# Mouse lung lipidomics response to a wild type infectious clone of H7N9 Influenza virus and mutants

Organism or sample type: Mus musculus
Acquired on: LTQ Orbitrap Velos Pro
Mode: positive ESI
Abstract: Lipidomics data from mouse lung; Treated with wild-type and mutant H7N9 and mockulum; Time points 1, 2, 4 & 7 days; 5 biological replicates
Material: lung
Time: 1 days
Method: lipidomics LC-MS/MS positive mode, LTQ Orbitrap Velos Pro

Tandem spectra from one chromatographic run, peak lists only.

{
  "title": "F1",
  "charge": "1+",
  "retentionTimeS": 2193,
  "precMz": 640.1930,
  "msms": [[281.1431, 60], [297.0803, 39], [298.9358, 23], [355.1144, 32], [371.2733, 29], [373.0486, 17], [455.3012, 84], [535.1763, 19], [537.1407, 100], [555.1962, 21], [559.4969, 50], [576.7783, 27], [577.5032, 67], [580.4750, 17], [582.3002, 29], [583.3083, 37], [584.3418, 53], [595.1376, 79], [605.0840, 55], [621.5530, 46], [622.5305, 75], [623.5209, 43]]
}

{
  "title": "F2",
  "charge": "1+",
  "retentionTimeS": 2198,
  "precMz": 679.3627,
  "msms": [[195.1616, 10], [423.2036, 12], [475.2908, 9], [485.3794, 6], [493.3185, 6], [494.3452, 21], [535.4722, 6], [547.2268, 6], [575.1689, 71], [576.0757, 22], [577.8448, 8], [593.2610, 21], [595.7469, 7], [602.9223, 6], [605.4698, 6], [615.6752, 8], [619.6441, 6], [621.4174, 18], [634.4650, 18], [643.2838, 27], [661.3479, 100], [662.5331, 33]]
}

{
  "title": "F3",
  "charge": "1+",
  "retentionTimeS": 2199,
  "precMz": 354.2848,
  "msms": [[103.0401, 100], [175.0409, 64], [175.8313, 1], [267.0507, 4], [294.2018, 1], [309.2733, 5], [336.3015, 11], [337.2286, 37]]
}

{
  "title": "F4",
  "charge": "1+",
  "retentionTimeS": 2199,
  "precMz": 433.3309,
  "msms": [[98.9841, 100], [109.1004, 1], [147.1167, 7], [149.0230, 12], [186.9951, 1], [208.9524, 4], [210.9491, 6], [215.1442, 1], [223.0507, 1], [238.9999, 2], [244.9971, 16], [313.2756, 2], [321.0279, 3], [377.0892, 4]]
}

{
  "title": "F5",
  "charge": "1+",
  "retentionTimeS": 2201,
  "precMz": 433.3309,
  "msms": [[85.0408, 19], [99.0580, 8], [127.0675, 39], [141.1565, 35], [149.0325, 6], [167.0264, 6], [208.9393, 7], [210.8646, 13], [275.0710, 53], [289.0928, 45], [293.1675, 51], [307.0938, 32], [318.8705, 10], [320.8688, 100], [322.8732, 68], [335.1869, 12], [344.9742, 7], [370.2387, 9], [377.0973, 43], [388.2735, 8], [415.3189, 17], [416.2542, 6]]
}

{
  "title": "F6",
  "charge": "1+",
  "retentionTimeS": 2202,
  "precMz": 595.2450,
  "msms": [[215.0755, 16], [237.2419, 12], [293.2013, 21], [311.2655, 14], [323.2005, 15], [429.1339, 15], [489.1887, 19], [490.1865, 100], [506.2409, 15], [509.7794, 15], [513.0699, 23], [519.3646, 19], [531.4736, 17], [532.4846, 21], [535.4644, 23], [537.4102, 74], [549.6600, 92], [550.5227, 57], [559.5358, 13], [576.4973, 20], [577.3984, 81], [578.3806, 18]]
}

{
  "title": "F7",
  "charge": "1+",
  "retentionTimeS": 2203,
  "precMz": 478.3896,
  "msms": [[97.0657, 66], [100.1120, 100], [104.9525, 38], [115.0751, 46], [117.0804, 33], [123.0803, 55], [133.1011, 34], [149.0237, 49], [152.9169, 33], [223.2534, 36], [225.1084, 41], [234.9468, 37], [238.2617, 41], [276.2565, 36], [295.1376, 42], [360.8084, 35]]
}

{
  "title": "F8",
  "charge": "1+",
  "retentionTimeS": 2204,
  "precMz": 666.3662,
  "msms": [[193.0409, 1], [213.1618, 1], [215.1427, 3], [223.0514, 4], [271.2050, 7], [279.1137, 8], [311.2925, 1], [335.1765, 9], [433.1529, 6], [453.1216, 9], [509.1838, 42], [565.2470, 13], [621.3088, 100]]
}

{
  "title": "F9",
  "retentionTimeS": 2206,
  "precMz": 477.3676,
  "msms": [[108.8604, 59], [109.1013, 100], [128.9545, 78], [199.8580, 59], [213.9463, 65], [256.1657, 64], [256.1861, 53], [328.7762, 72], [411.8236, 60]]
}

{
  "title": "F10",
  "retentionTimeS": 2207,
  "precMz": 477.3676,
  "msms": [[125.0445, 3], [164.9576, 3], [195.1519, 2], [220.2371, 2], [283.2780, 3], [341.3698, 4], [347.3295, 4], [357.1884, 2], [377.9824, 2], [403.2374, 5], [414.2749, 6], [417.1284, 5], [419.2551, 6], [421.2613, 4], [431.4080, 28], [432.2917, 100], [433.2617, 3], [434.0848, 2], [435.2994, 3], [441.3984, 5], [459.4190, 29], [460.2972, 19]]
}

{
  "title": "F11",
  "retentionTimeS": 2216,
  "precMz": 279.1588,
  "msms": [[95.1171, 2], [100.0530, 1], [101.1375, 1], [137.1723, 1], [139.0410, 2], [149.0232, 24], [165.1622, 1], [167.0110, 6], [177.1078, 1], [191.1347, 3], [193.1736, 2], [205.0510, 100], [206.0515, 2], [216.2071, 2], [219.1419, 3], [221.0477, 4], [235.8882, 2], [237.1315, 3], [243.2355, 5], [251.2248, 1], [261.1791, 23], [262.0537, 3]]
}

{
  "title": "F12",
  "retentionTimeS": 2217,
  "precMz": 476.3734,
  "msms": [[125.1517, 2], [141.1138, 1], [346.1505, 2], [395.2749, 1], [413.2525, 2], [418.3675, 1], [420.2821, 2], [430.4494, 4], [431.3241, 100], [432.2278, 1], [458.3565, 14], [459.2699, 12]]
}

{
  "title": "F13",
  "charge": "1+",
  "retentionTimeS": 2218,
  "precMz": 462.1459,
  "msms": [[100.1366, 1], [123.1374, 2], [157.1414, 1], [332.2951, 1], [339.3475, 1], [341.2376, 3], [365.3026, 2], [381.2467, 2], [386.2191, 1], [388.3454, 1], [399.1948, 4], [402.2439, 2], [404.0575, 3], [405.1851, 1], [416.4371, 1], [417.3677, 7], [426.9077, 1], [443.4310, 5], [445.1859, 100], [446.0786, 1]]
}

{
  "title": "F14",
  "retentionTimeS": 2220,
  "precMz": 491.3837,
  "msms": [[298.2300, 8], [361.3053, 16], [387.2196, 8], [396.0850, 7], [403.0730, 13], [405.2265, 8], [410.1664, 7], [415.1401, 8], [428.2795, 12], [431.4095, 18], [432.2365, 7], [433.3183, 32], [435.3359, 12], [445.2507, 10], [446.3860, 32], [447.7626, 6], [449.1426, 7], [455.3309, 15], [473.3857, 100], [474.3836, 23], [483.5885, 8], [491.3884, 54]]
}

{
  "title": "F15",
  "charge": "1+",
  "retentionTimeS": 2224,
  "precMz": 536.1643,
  "msms": [[147.0654, 5], [149.0446, 59], [167.0550, 14], [221.0837, 13], [223.0633, 10], [225.0421, 4], [239.0948, 5], [281.0508, 82], [283.0280, 1], [299.0614, 100], [326.9648, 7], [341.0174, 11], [344.9756, 27], [355.0703, 3], [359.0280, 16], [399.0061, 1], [415.0361, 38], [423.2066, 2], [424.2113, 5]]
}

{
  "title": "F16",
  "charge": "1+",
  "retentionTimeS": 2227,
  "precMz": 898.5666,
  "msms": [[381.4518, 14], [512.1650, 12], [566.3742, 14], [599.6531, 12], [609.3267, 14], [616.1288, 13], [692.3809, 14], [713.6565, 100], [731.6046, 27], [782.2808, 20], [811.5612, 85], [812.5552, 17], [813.6189, 46], [835.6526, 16], [838.8102, 13], [839.8828, 12], [840.5446, 49], [841.4633, 12], [853.0010, 24], [863.2816, 18], [880.3545, 40], [881.3695, 21]]
}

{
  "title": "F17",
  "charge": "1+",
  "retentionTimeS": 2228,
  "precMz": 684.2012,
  "msms": [[100.1117, 3], [147.0650, 3], [149.0447, 34], [167.0552, 5], [221.0838, 43], [223.0636, 7], [225.0425, 37], [239.0939, 16], [264.2682, 9], [265.2723, 8], [266.9990, 5], [281.0514, 14], [285.0093, 24], [299.0622, 15], [324.9881, 4], [341.0178, 71], [355.0692, 56], [359.0283, 100], [400.9836, 11], [418.9944, 5], [429.0879, 24], [475.0030, 3]]
}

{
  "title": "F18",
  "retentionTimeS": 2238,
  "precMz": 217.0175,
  "msms": [[111.0965, 11], [129.0202, 7], [129.9752, 3], [133.0679, 7], [137.0161, 4], [141.0729, 4], [143.0695, 3], [154.0670, 4], [155.1188, 34], [156.9992, 100], [158.0207, 17], [158.9298, 7], [161.2006, 3], [173.1031, 41], [173.8553, 4], [175.0520, 12], [175.9508, 68], [181.0060, 4], [186.1107, 8], [189.1801, 3], [199.1368, 88], [200.1192, 32]]
}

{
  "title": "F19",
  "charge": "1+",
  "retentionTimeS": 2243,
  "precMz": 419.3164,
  "msms": [[127.0626, 47], [141.0795, 7], [148.9687, 19], [166.9739, 1], [261.0634, 14], [265.3040, 2], [273.9057, 2], [275.0731, 100], [275.9391, 2], [279.1752, 2], [289.0590, 13], [293.1723, 19], [307.2816, 3], [356.1886, 2], [359.2181, 2], [363.2527, 1], [374.2031, 2], [377.1272, 1], [401.3738, 6], [402.2610, 1]]
}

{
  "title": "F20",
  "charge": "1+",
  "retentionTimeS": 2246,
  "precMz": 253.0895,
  "msms": [[83.1192, 2], [97.0672, 4], [137.1385, 3], [141.1360, 3], [143.1165, 2], [147.1793, 6], [148.1047, 2], [153.1103, 4], [161.0900, 2], [165.1539, 4], [169.1209, 9], [175.1924, 5], [181.1333, 3], [192.9172, 26], [194.9842, 49], [197.1740, 17], [207.2187, 9], [209.1522, 4], [210.9713, 100], [217.1750, 18], [235.1386, 96], [236.1945, 7]]
}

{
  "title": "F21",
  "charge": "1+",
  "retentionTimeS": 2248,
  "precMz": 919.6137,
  "msms": [[558.6199, 14], [592.3040, 16], [597.5724, 18], [601.4625, 12], [614.4822, 14], [635.3184, 13], [687.5022, 13], [733.6592, 15], [734.8575, 22], [743.7782, 19], [757.6360, 22], [770.5946, 22], [800.6346, 14], [801.5188, 21], [816.4725, 12], [832.6224, 100], [845.6119, 28], [856.2010, 13], [859.6783, 41], [863.4911, 15], [901.8389, 27], [902.6542, 13]]
}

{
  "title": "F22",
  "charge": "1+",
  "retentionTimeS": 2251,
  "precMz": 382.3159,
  "msms": [[103.0754, 100], [139.1432, 3], [197.1586, 3], [382.3145, 10]]
}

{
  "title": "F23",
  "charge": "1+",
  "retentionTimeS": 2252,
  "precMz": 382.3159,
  "msms": [[103.0371, 100], [118.9918, 2], [137.0533, 1], [163.1201, 2], [175.0585, 53], [175.8892, 1], [189.0523, 1], [213.1277, 1], [225.1143, 2], [252.1585, 1], [301.0569, 1], [319.2852, 2], [322.2512, 3], [323.1531, 4], [324.2436, 1], [327.0903, 2], [337.1692, 23], [339.0451, 1], [340.3253, 3], [347.3463, 3], [364.3364, 26], [365.3069, 9]]
}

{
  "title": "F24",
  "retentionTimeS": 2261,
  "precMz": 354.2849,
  "msms": [[103.0485, 100], [175.0283, 71], [266.9721, 16], [291.0938, 1], [294.1061, 1], [309.1991, 5], [310.1210, 1], [318.3624, 2], [336.3419, 8], [337.2331, 31], [338.6981, 1]]
}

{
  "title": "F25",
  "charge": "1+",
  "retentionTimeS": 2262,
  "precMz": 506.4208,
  "msms": [[123.0863, 4], [155.1480, 10], [194.9946, 3], [289.3559, 4], [303.1878, 4], [335.3311, 3], [343.2498, 3], [376.2691, 4], [409.2166, 6], [419.4070, 4], [430.5007, 4], [443.3768, 11], [446.3016, 5], [447.3372, 5], [448.3870, 3], [449.4553, 3], [461.3029, 100], [462.2591, 4], [471.3748, 5], [488.4474, 26], [489.3200, 13], [497.5858, 4]]
}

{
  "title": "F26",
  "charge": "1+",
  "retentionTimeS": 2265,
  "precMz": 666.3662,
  "msms": [[215.1421, 3], [223.0510, 4], [271.2050, 6], [279.1134, 9], [335.1762, 8], [433.1535, 6], [453.1217, 8], [509.1837, 36], [565.2476, 10], [621.3087, 100]]
}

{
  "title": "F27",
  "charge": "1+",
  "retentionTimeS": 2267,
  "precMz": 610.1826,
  "msms": [[147.0654, 2], [149.0447, 16], [167.0553, 4], [221.0838, 29], [225.0417, 2], [239.0943, 13], [266.9991, 4], [268.9778, 1], [281.0508, 16], [283.2621, 1], [285.0092, 31], [299.0613, 21], [326.9645, 2], [339.0392, 1], [344.9763, 5], [355.0692, 100], [373.0793, 1], [400.9840, 13], [415.0358, 10], [418.9945, 6], [489.0569, 2]]
}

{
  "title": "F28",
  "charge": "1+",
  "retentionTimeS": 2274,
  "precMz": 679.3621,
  "msms": [[269.1695, 10], [270.1813, 8], [333.2942, 10], [417.1678, 12], [461.2675, 9], [489.3851, 9], [494.7265, 12], [533.4707, 14], [581.6190, 17], [594.3536, 9], [607.3556, 8], [616.5325, 18], [620.6385, 16], [621.4365, 44], [633.6734, 14], [634.4863, 22], [635.4320, 15], [643.6387, 11], [660.7450, 26], [661.5297, 100], [662.5430, 32], [670.6677, 9]]
}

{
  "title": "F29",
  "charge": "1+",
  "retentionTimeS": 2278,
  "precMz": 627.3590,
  "msms": [[195.0332, 18], [203.1593, 4], [269.2109, 4], [283.1606, 3], [300.1940, 3], [341.2911, 100], [342.2904, 4], [353.2334, 3], [395.4020, 3], [441.4426, 3], [442.3242, 6], [539.3356, 3], [546.6793, 4], [564.6990, 3], [567.2006, 9], [568.8141, 3], [569.5595, 7], [582.5481, 6], [585.0922, 5], [595.6805, 3], [609.5416, 17], [610.3680, 8]]
}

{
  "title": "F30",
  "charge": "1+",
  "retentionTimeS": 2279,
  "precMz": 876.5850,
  "msms": [[577.5994, 10], [578.6116, 8], [592.2642, 10], [603.5966, 16], [606.2097, 9], [691.5638, 42], [735.8695, 15], [744.1694, 10], [756.7175, 13], [768.9918, 9], [771.5697, 12], [778.6392, 9], [788.8149, 8], [789.5244, 100], [791.5693, 12], [800.5695, 11], [802.5999, 11], [816.6469, 14], [817.7572, 8], [818.7013, 21], [858.6198, 33], [859.7911, 20]]
}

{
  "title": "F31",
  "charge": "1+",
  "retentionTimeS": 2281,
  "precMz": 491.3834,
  "msms": [[251.9398, 9], [290.2141, 5], [291.1451, 5], [307.2757, 7], [326.3441, 4], [361.4099, 6], [373.2274, 5], [379.3389, 9], [393.1110, 5], [403.1929, 16], [410.1626, 5], [417.3007, 6], [428.2838, 16], [431.4203, 14], [432.6817, 7], [433.3033, 13], [445.1177, 7], [446.3829, 100], [455.4816, 10], [473.4379, 66], [474.4024, 13], [483.0533, 24]]
}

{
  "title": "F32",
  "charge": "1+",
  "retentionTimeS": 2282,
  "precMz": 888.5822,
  "msms": [[455.3270, 74], [456.3903, 59], [524.3667, 8], [549.5606, 9], [560.3208, 9], [585.2010, 9], [591.6272, 9], [703.6519, 100], [704.4967, 8], [752.2501, 12], [790.8699, 8], [800.4991, 43], [801.6630, 85], [802.5913, 13], [828.6693, 8], [853.0153, 12], [853.7970, 12], [856.7759, 14], [857.6333, 19], [870.6321, 38], [872.1486, 12], [888.5941, 47]]
}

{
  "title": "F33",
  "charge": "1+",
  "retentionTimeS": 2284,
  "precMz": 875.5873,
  "msms": [[575.6963, 9], [576.5626, 10], [591.3452, 8], [602.4759, 16], [689.7170, 12], [690.7108, 100], [734.8329, 8], [743.5153, 9], [745.6874, 9], [770.5006, 27], [787.5822, 23], [788.4543, 29], [789.6561, 45], [790.5580, 22], [802.2770, 12], [807.7354, 15], [815.6744, 14], [817.5096, 25], [830.4789, 18], [839.5216, 11], [846.0830, 9], [857.7432, 57]]
}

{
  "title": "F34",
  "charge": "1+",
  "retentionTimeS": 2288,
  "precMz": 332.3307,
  "msms": [[99.0972, 7], [119.0693, 42], [123.0966, 10], [171.1106, 6], [185.1014, 6], [202.0802, 8], [213.2235, 10], [214.2504, 6], [227.1351, 9], [240.2827, 23], [251.1679, 15], [255.0883, 15], [269.0756, 53], [272.1962, 6], [273.1639, 6], [274.1218, 6], [287.1598, 100], [288.1936, 9], [290.2523, 44], [297.1635, 14], [314.2076, 48], [315.1789, 31]]
}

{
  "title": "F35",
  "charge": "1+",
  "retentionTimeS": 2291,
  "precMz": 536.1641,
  "msms": [[100.1120, 1], [147.0653, 5], [149.0446, 63], [167.0551, 13], [221.0839, 13], [223.0631, 11], [225.0424, 5], [239.0942, 5], [281.0508, 85], [283.0292, 2], [299.0613, 100], [326.9655, 8], [341.0175, 11], [344.9757, 29], [355.0692, 3], [359.0278, 16], [415.0359, 41], [503.1063, 1]]
}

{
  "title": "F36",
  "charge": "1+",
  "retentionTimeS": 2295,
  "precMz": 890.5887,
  "msms": [[485.2516, 15], [573.4603, 9], [586.4484, 10], [591.5838, 10], [606.2235, 29], [619.6479, 13], [651.5938, 17], [705.6259, 98], [759.6218, 9], [792.7568, 17], [802.5162, 19], [803.7155, 100], [805.6163, 27], [818.4827, 10], [830.5732, 13], [831.5088, 13], [832.6200, 12], [845.6444, 16], [858.6699, 10], [859.7949, 10], [872.6726, 53], [873.7190, 31]]
}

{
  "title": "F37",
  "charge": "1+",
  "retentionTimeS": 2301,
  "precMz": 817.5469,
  "msms": [[107.0488, 7], [120.9662, 5], [163.1116, 8], [176.9922, 6], [184.0729, 100], [185.0764, 16], [195.0027, 17], [219.1735, 16], [313.2737, 23], [407.2580, 4], [415.2217, 9], [425.2701, 6], [433.2317, 40], [479.2054, 4], [481.2303, 8], [482.2286, 5], [487.2198, 17], [505.2303, 43], [573.4865, 6], [599.3800, 5], [600.5002, 5], [632.5701, 14]]
}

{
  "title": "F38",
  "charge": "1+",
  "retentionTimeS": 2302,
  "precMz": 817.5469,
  "msms": [[184.0487, 12], [313.2347, 6], [415.3247, 4], [433.3194, 20], [487.2867, 6], [505.2850, 29], [506.3651, 4], [573.6226, 10], [576.3101, 29], [599.5499, 8], [600.5781, 15], [631.6467, 16], [632.5798, 100], [645.6752, 8], [688.4491, 7], [736.6217, 6], [757.6461, 6], [772.7013, 11], [782.7169, 4], [799.6626, 49], [800.5946, 17], [817.5543, 38]]
}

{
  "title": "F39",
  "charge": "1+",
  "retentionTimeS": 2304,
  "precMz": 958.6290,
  "msms": [[243.0960, 35], [524.5259, 47], [630.3025, 71], [652.4838, 62], [684.7291, 34], [708.5217, 48], [717.4800, 29], [755.1857, 33], [769.6765, 27], [772.8026, 46], [773.8356, 52], [774.8630, 52], [788.3326, 31], [800.5801, 38], [826.6896, 32], [838.8649, 39], [856.6451, 54], [871.4794, 57], [896.5831, 39], [922.4799, 59], [940.6144, 100], [941.7358, 39]]
}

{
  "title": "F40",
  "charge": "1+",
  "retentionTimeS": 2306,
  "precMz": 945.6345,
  "msms": [[219.2209, 30], [304.9260, 12], [362.2086, 23], [498.2198, 17], [552.3884, 33], [592.2707, 49], [648.0868, 12], [658.5596, 19], [714.6357, 15], [742.4509, 14], [757.0898, 12], [759.9279, 10], [770.5757, 100], [771.6136, 11], [822.6890, 12], [824.6289, 11], [856.3583, 11], [858.3785, 14], [859.5663, 11], [886.8656, 10], [900.5963, 49], [927.7346, 25]]
}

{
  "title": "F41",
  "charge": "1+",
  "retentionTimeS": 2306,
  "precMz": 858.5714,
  "msms": [[91.1101, 2], [110.0204, 2], [120.9661, 16], [126.1474, 2], [144.9355, 2], [151.0184, 2], [184.0733, 11], [207.9976, 100], [337.9081, 2], [399.0821, 3], [458.0651, 2], [487.2206, 7], [546.4258, 2], [554.2425, 2], [651.5327, 17], [673.5150, 34], [691.5251, 3], [755.2516, 2], [771.4880, 65], [824.7278, 2]]
}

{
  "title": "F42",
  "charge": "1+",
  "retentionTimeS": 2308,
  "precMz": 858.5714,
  "msms": [[207.9765, 11], [627.2202, 2], [631.5654, 2], [651.5697, 16], [672.6443, 3], [673.5684, 100], [674.5626, 2], [691.6117, 3], [760.6282, 4], [770.8682, 4], [771.5188, 97], [772.5453, 3], [773.6650, 2], [798.7892, 4], [799.5580, 2], [802.7915, 2], [822.6346, 5], [826.6864, 2], [840.0304, 3], [840.6638, 13], [841.5630, 2], [858.5773, 8]]
}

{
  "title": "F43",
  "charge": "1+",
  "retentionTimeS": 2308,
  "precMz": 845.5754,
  "msms": [[97.0249, 3], [122.9850, 3], [124.1064, 3], [132.9203, 3], [163.1125, 5], [179.1043, 5], [184.0728, 26], [217.1578, 18], [219.1737, 100], [222.0147, 6], [225.0223, 3], [260.1627, 12], [267.0113, 3], [295.2339, 3], [300.3345, 3], [346.1762, 12], [506.2362, 7], [554.8948, 3], [609.9213, 3], [664.8156, 4], [675.1583, 3], [830.8538, 3]]
}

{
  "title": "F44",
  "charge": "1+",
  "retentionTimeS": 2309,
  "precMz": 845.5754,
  "msms": [[217.0941, 12], [219.1255, 31], [219.8606, 2], [346.1935, 25], [506.3796, 2], [507.3227, 6], [508.4417, 2], [520.0679, 2], [564.3477, 100], [576.2980, 16], [631.0757, 3], [632.3832, 78], [659.8478, 2], [660.6880, 18], [688.4868, 14], [744.5137, 5], [782.5188, 5], [785.7006, 2], [786.7103, 3], [789.6849, 2], [800.8167, 2], [827.6117, 9]]
}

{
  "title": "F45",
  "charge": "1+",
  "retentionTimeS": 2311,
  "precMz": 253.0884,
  "msms": [[109.0270, 3], [111.1472, 5], [123.1119, 6], [125.0738, 6], [147.1245, 4], [150.9118, 5], [165.0577, 9], [169.0397, 7], [175.1089, 6], [177.1667, 6], [179.1739, 7], [183.1525, 3], [193.0257, 20], [195.0092, 85], [195.9335, 5], [197.0768, 13], [207.2582, 13], [211.0009, 96], [217.1671, 28], [225.2281, 5], [235.1256, 100], [236.1975, 7]]
}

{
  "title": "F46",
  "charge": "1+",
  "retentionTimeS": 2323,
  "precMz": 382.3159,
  "msms": [[87.0247, 2], [103.0522, 100], [125.1474, 1], [175.1263, 55], [194.0915, 2], [203.0826, 1], [284.1674, 2], [290.2225, 1], [297.0754, 2], [301.2416, 3], [306.0136, 1], [309.3034, 2], [319.1986, 3], [320.2860, 1], [322.2598, 4], [324.2643, 3], [337.1297, 36], [338.2318, 1], [339.1032, 2], [346.3034, 3], [364.3046, 24], [365.3786, 11]]
}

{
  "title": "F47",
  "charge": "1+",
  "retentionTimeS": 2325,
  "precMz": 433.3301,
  "msms": [[85.0760, 36], [99.0728, 17], [127.0649, 69], [141.0560, 74], [148.9608, 8], [166.9869, 1], [209.0464, 1], [273.8364, 3], [275.0750, 99], [289.0181, 100], [290.0157, 1], [293.1193, 23], [307.1116, 23], [320.9794, 5], [322.8524, 3]]
}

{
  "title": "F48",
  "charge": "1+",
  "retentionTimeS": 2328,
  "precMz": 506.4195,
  "msms": [[123.1150, 4], [155.0334, 15], [289.1358, 3], [303.0733, 2], [307.3342, 2], [376.2316, 4], [409.3102, 4], [417.2491, 3], [418.3559, 2], [419.3255, 6], [425.2268, 7], [433.5330, 3], [443.3967, 11], [446.4811, 5], [447.4720, 3], [448.6556, 7], [460.3447, 6], [461.3660, 100], [471.1036, 3], [488.4608, 30], [489.4344, 9], [497.7456, 5]]
}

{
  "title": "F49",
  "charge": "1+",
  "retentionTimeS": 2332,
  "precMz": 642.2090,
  "msms": [[149.0452, 9], [213.7957, 6], [223.0632, 14], [237.0789, 47], [281.0503, 16], [285.0081, 26], [290.0309, 5], [299.0606, 20], [322.1729, 5], [341.0157, 16], [355.0693, 100], [359.0264, 16], [522.9628, 6], [603.7823, 6]]
}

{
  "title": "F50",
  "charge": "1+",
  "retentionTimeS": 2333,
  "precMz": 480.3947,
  "msms": [[100.1120, 39], [149.0237, 18], [174.1486, 100], [184.0728, 52], [193.8245, 15], [352.8094, 18], [352.9668, 18], [446.1061, 17]]
}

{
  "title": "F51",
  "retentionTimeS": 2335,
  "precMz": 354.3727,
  "msms": [[103.0492, 100], [119.0527, 1], [175.0249, 67], [175.8175, 2], [266.9530, 9], [309.0901, 6], [318.2958, 1], [319.1949, 2], [336.3267, 10], [337.1975, 37]]
}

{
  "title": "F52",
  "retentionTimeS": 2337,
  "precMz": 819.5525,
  "msms": [[337.3554, 4], [338.2886, 5], [339.3849, 6], [340.2812, 5], [361.3130, 4], [383.2172, 7], [433.2555, 6], [459.2403, 32], [481.2133, 74], [482.2119, 6], [578.3568, 4], [624.5083, 10], [633.6611, 11], [634.6305, 100], [733.6228, 4], [756.7351, 5], [759.2897, 4], [760.2898, 4], [761.5641, 9], [774.7736, 4], [801.4783, 24], [802.5568, 10]]
}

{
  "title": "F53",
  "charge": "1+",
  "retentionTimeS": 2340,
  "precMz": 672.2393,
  "msms": [[223.0513, 11], [224.0005, 5], [225.0398, 5], [281.0774, 5], [355.0864, 41], [356.0942, 27], [357.0999, 67], [371.0904, 29], [372.1136, 25], [373.1019, 51], [431.1895, 4], [445.2177, 9], [446.1235, 8], [447.0905, 41], [573.6274, 9], [574.7450, 4], [579.2307, 14], [594.1495, 16], [595.1539, 100], [609.1604, 28], [654.6472, 13], [655.6099, 4]]
}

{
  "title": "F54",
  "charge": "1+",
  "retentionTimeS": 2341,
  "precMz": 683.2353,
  "msms": [[195.1029, 10], [297.1779, 9], [397.4343, 12], [399.1163, 9], [429.2110, 15], [497.3687, 10], [498.4353, 9], [563.6848, 8], [585.4923, 36], [619.6200, 10], [620.5914, 24], [623.6187, 12], [624.4260, 8], [625.4844, 12], [627.3000, 8], [637.3439, 20], [638.4843, 100], [647.7599, 11], [648.5757, 12], [664.6037, 9], [665.6003, 17], [666.5548, 8]]
}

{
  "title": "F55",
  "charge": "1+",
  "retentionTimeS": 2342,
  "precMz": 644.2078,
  "msms": [[223.0962, 8], [223.9527, 3], [225.0613, 3], [355.1241, 12], [356.1277, 8], [357.0616, 19], [371.1005, 15], [372.1315, 12], [373.0830, 26], [445.1703, 7], [446.1144, 4], [447.2174, 20], [545.5101, 2], [579.1973, 4], [593.2250, 2], [595.1168, 100], [599.4932, 2], [608.5324, 3], [609.2368, 13], [625.6700, 2], [626.5897, 5], [627.6046, 2]]
}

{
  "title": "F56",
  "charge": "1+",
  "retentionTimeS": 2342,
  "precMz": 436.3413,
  "msms": [[98.9840, 59], [100.1119, 100], [123.0800, 6], [123.9163, 6], [149.0229, 41], [155.0085, 6], [167.0007, 8], [196.0560, 5], [210.9478, 6], [214.1418, 5], [251.0472, 6], [286.2762, 6], [315.9571, 6]]
}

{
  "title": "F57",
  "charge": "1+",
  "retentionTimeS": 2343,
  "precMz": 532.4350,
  "msms": [[92.0530, 5], [100.1120, 100], [112.0663, 5], [113.0822, 4], [146.9584, 5], [275.8006, 5], [292.7981, 4], [319.1094, 6], [375.1715, 53], [410.9201, 4], [410.9536, 4], [431.2371, 17], [456.5072, 6], [461.4268, 6], [532.4368, 7]]
}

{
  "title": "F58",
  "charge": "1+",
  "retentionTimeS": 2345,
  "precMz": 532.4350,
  "msms": [[123.1078, 4], [223.2046, 4], [255.0247, 4], [267.2235, 4], [269.1798, 4], [344.8640, 5], [402.3524, 6], [417.3391, 5], [431.3053, 21], [433.3553, 71], [436.3855, 4], [445.4314, 4], [451.1766, 5], [469.3288, 21], [470.3119, 4], [472.4489, 11], [473.3681, 10], [474.2778, 10], [487.3261, 100], [488.3559, 7], [514.4429, 43], [515.4704, 52]]
}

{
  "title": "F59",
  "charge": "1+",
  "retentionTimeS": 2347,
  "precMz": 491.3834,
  "msms": [[123.0804, 2], [193.1051, 2], [244.0595, 1], [289.3304, 1], [297.1605, 2], [305.2922, 2], [308.1672, 3], [348.7753, 1], [379.1128, 2], [392.7268, 2], [403.1979, 5], [409.3281, 2], [429.2788, 2], [432.3228, 1], [433.3848, 2], [435.3791, 2], [445.4140, 12], [446.3293, 100], [447.4225, 1], [449.3953, 4], [473.3170, 16], [474.3366, 6]]
}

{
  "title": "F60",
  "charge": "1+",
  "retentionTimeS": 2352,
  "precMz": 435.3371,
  "msms": [[99.1146, 20], [127.0540, 59], [128.0696, 38], [141.0864, 53], [142.1840, 55], [211.0031, 16], [275.1373, 35], [276.1350, 69], [277.1639, 89], [289.0488, 34], [290.1781, 79], [291.2011, 81], [294.2474, 17], [295.3174, 27], [309.1562, 34], [320.9445, 57], [322.9273, 100], [325.0057, 42], [372.2624, 19], [375.2535, 16], [417.3076, 76], [418.2459, 22]]
}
